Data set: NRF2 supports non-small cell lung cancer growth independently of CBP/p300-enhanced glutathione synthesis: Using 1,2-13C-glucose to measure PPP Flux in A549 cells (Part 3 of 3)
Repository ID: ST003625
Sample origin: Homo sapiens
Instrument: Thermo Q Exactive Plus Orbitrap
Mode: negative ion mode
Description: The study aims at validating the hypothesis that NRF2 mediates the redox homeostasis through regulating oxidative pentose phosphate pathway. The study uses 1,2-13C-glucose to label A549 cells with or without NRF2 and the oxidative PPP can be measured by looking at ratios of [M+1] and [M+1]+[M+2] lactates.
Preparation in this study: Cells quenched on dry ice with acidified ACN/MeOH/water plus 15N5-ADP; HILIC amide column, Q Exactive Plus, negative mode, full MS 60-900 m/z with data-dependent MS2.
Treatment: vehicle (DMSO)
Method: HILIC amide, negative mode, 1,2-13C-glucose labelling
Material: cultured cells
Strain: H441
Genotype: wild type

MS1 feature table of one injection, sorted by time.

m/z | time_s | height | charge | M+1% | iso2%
179.037 | 247 | 4.2e5 | - | - | -
61.987 | 248 | 8.2e5 | - | - | -
141.011 | 248 | 3.6e5 | - | - | -
82.953 | 248 | 3.3e5 | - | - | -
196.994 | 248 | 3.2e5 | - | - | -
91.030 | 248 | 4.2e6 | - | - | -
102.055 | 248 | 1.6e6 | 1 | 6 | -
65.013 | 248 | 1.4e6 | - | - | -
217.003 | 248 | 3.6e5 | - | - | -
203.017 | 248 | 2.2e6 | - | - | -
119.034 | 248 | 8.0e5 | - | - | -
149.045 | 248 | 5.4e5 | - | - | -
215.014 | 248 | 3.6e5 | - | - | -
212.004 | 248 | 3.5e5 | - | - | -
211.001 | 248 | 3.3e5 | - | - | -
218.036 | 248 | 3.2e5 | - | - | -
309.023 | 249 | 1.1e6 | 1 | 21 | 23
130.086 | 249 | 2.3e6 | - | - | -
218.991 | 249 | 4.2e5 | - | - | -
221.030 | 249 | 5.4e5 | - | - | -
211.082 | 249 | 4.3e5 | - | - | -
184.058 | 249 | 3.0e5 | - | - | -
167.020 | 250 | 1.9e6 | 1 | 6 | -
233.007 | 250 | 1.0e6 | 1 | 11 | 10
128.959 | 250 | 3.3e6 | - | - | -
338.929 | 250 | 2.6e6 | 1 | 7 | 19
450.922 | 250 | 2.5e6 | - | - | -
130.086 | 250 | 1.9e6 | - | - | -
436.907 | 250 | 1.3e6 | - | - | -
240.952 | 250 | 1.0e6 | - | - | -
548.900 | 250 | 6.6e5 | - | - | -
324.914 | 250 | 5.0e5 | - | - | -
132.945 | 250 | 4.9e5 | - | - | -
534.884 | 250 | 4.4e5 | - | - | -
422.891 | 250 | 3.2e5 | - | - | -
212.033 | 250 | 3.0e5 | - | - | -
254.968 | 250 | 3.1e6 | 1 | 6 | 15
452.920 | 250 | 6.4e5 | - | - | -
518.910 | 250 | 6.3e5 | - | - | -
434.948 | 250 | 4.1e6 | 1 | 11 | 22
322.955 | 250 | 3.2e6 | 1 | 11 | 14
420.933 | 250 | 2.0e6 | - | - | -
532.925 | 250 | 1.1e6 | - | - | -
614.928 | 250 | 6.9e5 | - | - | -
406.917 | 250 | 4.8e5 | - | - | -
308.940 | 250 | 4.7e5 | - | - | -
422.931 | 250 | 4.1e5 | - | - | -
534.924 | 250 | 3.4e5 | - | - | -
600.913 | 250 | 3.0e5 | - | - | -
404.959 | 251 | 3.4e6 | 1 | 10 | -
516.951 | 251 | 2.2e6 | - | - | -
224.978 | 251 | 2.1e6 | - | - | -
598.955 | 251 | 1.6e6 | - | - | -
502.936 | 251 | 9.6e5 | - | - | -
584.939 | 251 | 9.1e5 | - | - | -
390.943 | 251 | 6.3e5 | - | - | -
518.950 | 251 | 4.7e5 | - | - | -
472.946 | 251 | 4.3e5 | - | - | -
500.978 | 251 | 4.8e6 | 1 | 14 | 16
582.981 | 251 | 4.6e6 | 1 | 15 | 17
486.962 | 251 | 2.8e6 | - | - | -
568.965 | 251 | 1.7e6 | - | - | -
292.966 | 251 | 1.3e6 | - | - | -
680.958 | 251 | 8.9e5 | - | - | -
554.949 | 251 | 4.2e5 | - | - | -
664.984 | 251 | 2.4e6 | - | - | -
374.969 | 251 | 1.5e6 | - | - | -
194.988 | 251 | 1.4e6 | - | - | -
327.046 | 251 | 1.3e6 | - | - | -
650.968 | 251 | 1.2e6 | - | - | -
746.987 | 251 | 1.1e6 | - | - | -
538.975 | 251 | 1.0e6 | - | - | -
620.978 | 251 | 6.4e5 | - | - | -
249.057 | 251 | 6.4e5 | - | - | -
732.972 | 251 | 5.6e5 | - | - | -
116.971 | 252 | 2.0e6 | - | - | -
716.998 | 252 | 1.8e6 | - | - | -
456.972 | 252 | 1.2e6 | - | - | -
118.968 | 252 | 1.0e6 | - | - | -
635.998 | 252 | 6.1e5 | - | - | -
733.014 | 252 | 5.9e5 | - | - | -
799.001 | 252 | 4.7e5 | - | - | -
491.053 | 252 | 4.6e5 | - | - | -
702.982 | 252 | 4.2e5 | - | - | -
570.009 | 252 | 3.4e5 | - | - | -
140.961 | 252 | 4.8e6 | - | - | -
247.050 | 252 | 1.6e6 | - | - | -
141.003 | 252 | 8.7e5 | - | - | -
409.050 | 252 | 4.8e5 | - | - | -
102.956 | 252 | 3.4e5 | - | - | -
276.992 | 252 | 5.0e6 | - | - | -
292.011 | 252 | 4.5e6 | - | - | -
731.013 | 252 | 3.9e6 | 1 | 19 | -
634.995 | 252 | 3.2e6 | - | - | -
141.009 | 252 | 2.7e6 | - | - | -
569.006 | 252 | 1.2e6 | - | - | -
223.031 | 252 | 7.0e5 | - | - | -
246.047 | 252 | 6.6e5 | - | - | -
109.985 | 252 | 5.8e5 | - | - | -
387.268 | 252 | 4.5e5 | - | - | -
173.033 | 252 | 3.7e5 | - | - | -
198.975 | 252 | 3.4e5 | - | - | -
129.004 | 253 | 1.4e6 | - | - | -
813.016 | 253 | 1.2e6 | - | - | -
305.000 | 253 | 6.5e5 | - | - | -
299.036 | 253 | 5.3e5 | - | - | -
426.982 | 253 | 5.3e5 | - | - | -
344.980 | 253 | 5.1e5 | - | - | -
636.995 | 253 | 5.0e5 | - | - | -
387.280 | 253 | 3.9e5 | - | - | -
72.113 | 253 | 3.5e5 | - | - | -
68.781 | 253 | 3.3e5 | - | - | -
526.988 | 253 | 5.7e5 | - | - | -
61.227 | 253 | 4.6e6 | - | - | -
387.006 | 253 | 1.4e6 | - | - | -
141.007 | 253 | 1.3e6 | - | - | -
141.001 | 253 | 8.8e5 | - | - | -
262.976 | 253 | 3.9e5 | - | - | -
605.005 | 254 | 2.4e6 | - | - | -
687.008 | 254 | 1.3e6 | - | - | -
362.982 | 254 | 1.1e6 | - | - | -
387.269 | 254 | 1.0e6 | - | - | -
141.030 | 254 | 9.2e5 | - | - | -
141.004 | 254 | 9.1e5 | - | - | -
127.046 | 254 | 8.2e5 | - | - | -
223.011 | 254 | 7.2e5 | - | - | -
508.985 | 254 | 4.2e5 | - | - | -
99.005 | 254 | 4.2e5 | - | - | -
70.450 | 254 | 3.9e5 | - | - | -
518.028 | 254 | 4.4e6 | 1 | 17 | -
523.001 | 254 | 3.7e6 | - | - | -
600.031 | 254 | 2.6e6 | 1 | 24 | -
175.999 | 254 | 1.6e6 | - | - | -
682.034 | 254 | 1.4e6 | - | - | -
340.006 | 254 | 1.1e6 | - | - | -
79.450 | 254 | 1.0e6 | - | - | -
223.008 | 254 | 9.6e5 | - | - | -
444.985 | 254 | 8.6e5 | - | - | -
586.016 | 254 | 8.4e5 | - | - | -
280.979 | 254 | 7.9e5 | - | - | -
192.011 | 254 | 7.8e5 | - | - | -
68.781 | 254 | 7.5e5 | - | - | -
223.126 | 254 | 6.6e5 | - | - | -
784.030 | 254 | 5.0e5 | - | - | -
155.032 | 254 | 4.3e5 | - | - | -
272.019 | 254 | 3.0e6 | - | - | -
422.010 | 254 | 1.2e6 | - | - | -
504.012 | 254 | 9.6e5 | - | - | -
63.961 | 254 | 8.1e5 | - | - | -
294.982 | 254 | 3.6e5 | - | - | -
217.033 | 254 | 2.2e6 | - | - | -
223.031 | 254 | 8.7e5 | - | - | -
61.338 | 254 | 6.5e5 | - | - | -
124.006 | 254 | 6.3e5 | - | - | -
249.976 | 254 | 3.4e5 | - | - | -
469.353 | 255 | 6.3e5 | - | - | -
524.005 | 255 | 5.9e5 | - | - | -
277.995 | 255 | 6.1e5 | - | - | -
620.023 | 255 | 2.6e6 | - | - | -
375.015 | 255 | 1.3e6 | - | - | -
171.027 | 255 | 8.4e5 | - | - | -
308.031 | 255 | 6.2e5 | - | - | -
70.450 | 255 | 4.7e5 | - | - | -
551.447 | 255 | 4.3e5 | - | - | -
606.008 | 255 | 4.2e5 | - | - | -
703.029 | 255 | 5.7e5 | - | - | -
141.964 | 256 | 3.5e5 | - | - | -
158.938 | 256 | 3.4e5 | - | - | -
252.047 | 256 | 4.5e6 | - | - | -
662.063 | 256 | 2.6e6 | 1 | 31 | 42
156.027 | 256 | 2.4e6 | - | - | -
484.040 | 256 | 1.3e6 | - | - | -
293.012 | 256 | 8.3e5 | - | - | -
322.041 | 256 | 4.7e5 | - | - | -
90.046 | 256 | 4.2e6 | - | - | -
320.034 | 256 | 1.4e6 | - | - | -
744.066 | 256 | 1.4e6 | - | - | -
566.043 | 256 | 1.1e6 | - | - | -
199.069 | 256 | 9.7e5 | - | - | -
158.034 | 256 | 8.6e5 | - | - | -
137.036 | 256 | 4.1e5 | - | - | -
402.038 | 256 | 1.5e6 | - | - | -
254.053 | 256 | 1.4e6 | - | - | -
648.047 | 256 | 8.3e5 | - | - | -
404.044 | 256 | 6.6e5 | - | - | -
636.044 | 256 | 5.6e5 | - | - | -
486.047 | 256 | 5.5e5 | - | - | -
70.449 | 256 | 4.0e5 | - | - | -
554.040 | 257 | 9.3e5 | - | - | -
89.043 | 257 | 7.4e5 | - | - | -
116.071 | 257 | 5.7e5 | - | - | -
130.050 | 257 | 2.4e6 | - | - | -
376.061 | 257 | 8.1e5 | - | - | -
253.050 | 257 | 6.7e5 | - | - | -
173.033 | 257 | 3.5e5 | - | - | -
212.065 | 257 | 3.7e6 | - | - | -
305.005 | 257 | 2.0e6 | - | - | -
79.450 | 257 | 1.4e6 | - | - | -
304.851 | 257 | 1.4e6 | - | - | -
468.995 | 257 | 1.3e6 | - | - | -
